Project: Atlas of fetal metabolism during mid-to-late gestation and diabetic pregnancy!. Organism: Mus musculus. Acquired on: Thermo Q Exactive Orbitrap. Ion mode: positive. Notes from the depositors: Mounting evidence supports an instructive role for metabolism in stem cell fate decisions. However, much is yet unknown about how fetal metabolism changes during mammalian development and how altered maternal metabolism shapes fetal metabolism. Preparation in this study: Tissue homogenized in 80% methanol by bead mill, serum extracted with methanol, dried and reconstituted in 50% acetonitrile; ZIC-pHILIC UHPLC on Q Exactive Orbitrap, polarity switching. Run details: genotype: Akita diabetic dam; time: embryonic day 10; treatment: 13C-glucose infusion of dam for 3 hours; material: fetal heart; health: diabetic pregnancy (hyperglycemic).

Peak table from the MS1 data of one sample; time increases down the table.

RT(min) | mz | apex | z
5.50 | 845.143 | 3.6e4 | -
5.50 | 235.128 | 3.5e4 | -
5.50 | 380.190 | 3.3e4 | -
5.50 | 253.128 | 2.9e4 | -
5.50 | 165.113 | 2.7e4 | -
5.50 | 186.185 | 2.7e4 | -
5.50 | 318.105 | 2.7e4 | -
5.50 | 196.080 | 2.5e4 | -
5.50 | 432.067 | 2.5e4 | -
5.50 | 124.097 | 2.3e4 | -
5.50 | 867.128 | 2.3e4 | -
5.50 | 232.117 | 2.1e4 | -
5.50 | 401.246 | 2.0e4 | -
5.55 | 330.130 | 3.9e5 | 1
5.55 | 212.090 | 2.9e5 | -
5.55 | 118.073 | 2.4e5 | -
5.55 | 118.082 | 2.3e5 | -
5.55 | 212.086 | 1.6e5 | -
5.55 | 282.119 | 1.5e5 | -
5.55 | 118.050 | 1.4e5 | -
5.55 | 224.112 | 9.2e4 | -
5.55 | 215.094 | 9.2e4 | -
5.55 | 159.112 | 8.5e4 | -
5.55 | 512.164 | 7.6e4 | -
5.55 | 373.135 | 7.0e4 | -
5.55 | 129.102 | 6.6e4 | -
5.55 | 422.103 | 6.0e4 | -
5.55 | 177.086 | 3.8e4 | -
5.55 | 198.123 | 3.8e4 | -
5.55 | 348.200 | 3.7e4 | -
5.55 | 461.033 | 3.3e4 | -
5.55 | 327.121 | 2.9e4 | -
5.55 | 187.071 | 2.2e4 | -
5.55 | 497.201 | 2.1e4 | -
5.55 | 230.101 | 2.0e4 | -
5.55 | 226.107 | 1.9e4 | -
5.61 | 118.100 | 2.9e5 | -
5.61 | 504.322 | 2.5e5 | -
5.61 | 194.102 | 2.2e5 | -
5.61 | 445.059 | 1.4e5 | -
5.61 | 604.374 | 1.3e5 | 1
5.61 | 352.170 | 1.3e5 | -
5.61 | 281.266 | 1.2e5 | -
5.61 | 288.288 | 1.1e5 | -
5.61 | 212.013 | 9.0e4 | -
5.61 | 399.357 | 6.7e4 | -
5.61 | 147.076 | 6.5e4 | -
5.61 | 299.304 | 6.5e4 | -
5.61 | 341.173 | 5.2e4 | -
5.61 | 657.200 | 4.9e4 | 1
5.61 | 334.185 | 3.8e4 | -
5.61 | 155.056 | 2.9e4 | -
5.61 | 754.381 | 2.6e4 | -
5.66 | 118.083 | 1.4e5 | -
5.66 | 118.121 | 1.3e5 | -
5.66 | 235.092 | 8.4e4 | -
5.66 | 244.128 | 7.4e4 | -
5.66 | 269.135 | 5.5e4 | -
5.66 | 203.102 | 5.2e4 | -
5.66 | 240.108 | 4.9e4 | -
5.66 | 113.035 | 4.6e4 | -
5.66 | 248.094 | 4.0e4 | -
5.66 | 667.085 | 3.9e4 | -
5.66 | 320.169 | 3.4e4 | -
5.66 | 216.086 | 2.9e4 | -
5.66 | 286.113 | 2.7e4 | -
5.66 | 252.118 | 2.5e4 | -
5.71 | 70.066 | 3.7e5 | -
5.71 | 245.015 | 7.7e4 | -
5.71 | 337.159 | 5.4e4 | -
5.71 | 394.091 | 3.8e4 | -
5.71 | 103.050 | 2.9e4 | -
5.71 | 170.117 | 2.4e4 | -
5.71 | 196.060 | 2.2e4 | -
5.76 | 116.053 | 3.5e5 | -
5.76 | 117.068 | 3.4e5 | -
5.76 | 379.135 | 2.0e5 | -
5.76 | 270.073 | 1.0e5 | -
5.76 | 350.154 | 7.6e4 | -
5.76 | 382.125 | 5.8e4 | -
5.76 | 589.218 | 5.1e4 | -
5.76 | 380.127 | 4.2e4 | -
5.76 | 216.122 | 3.5e4 | -
5.81 | 116.079 | 3.5e5 | -
5.81 | 400.113 | 2.5e5 | 1
5.81 | 267.119 | 1.2e5 | -
5.81 | 203.138 | 8.9e4 | -
5.81 | 456.102 | 4.2e4 | -
5.81 | 416.087 | 3.6e4 | -
5.81 | 150.112 | 3.4e4 | -
5.81 | 752.366 | 3.2e4 | -
5.81 | 97.992 | 1.6e4 | -
5.86 | 189.123 | 3.8e5 | 1
5.86 | 160.096 | 2.1e5 | -
5.86 | 504.135 | 9.8e4 | -
5.86 | 245.124 | 7.4e4 | -
5.86 | 729.241 | 7.0e4 | 1
5.86 | 498.279 | 6.3e4 | -
5.86 | 257.073 | 5.9e4 | -
5.86 | 597.216 | 4.6e4 | -
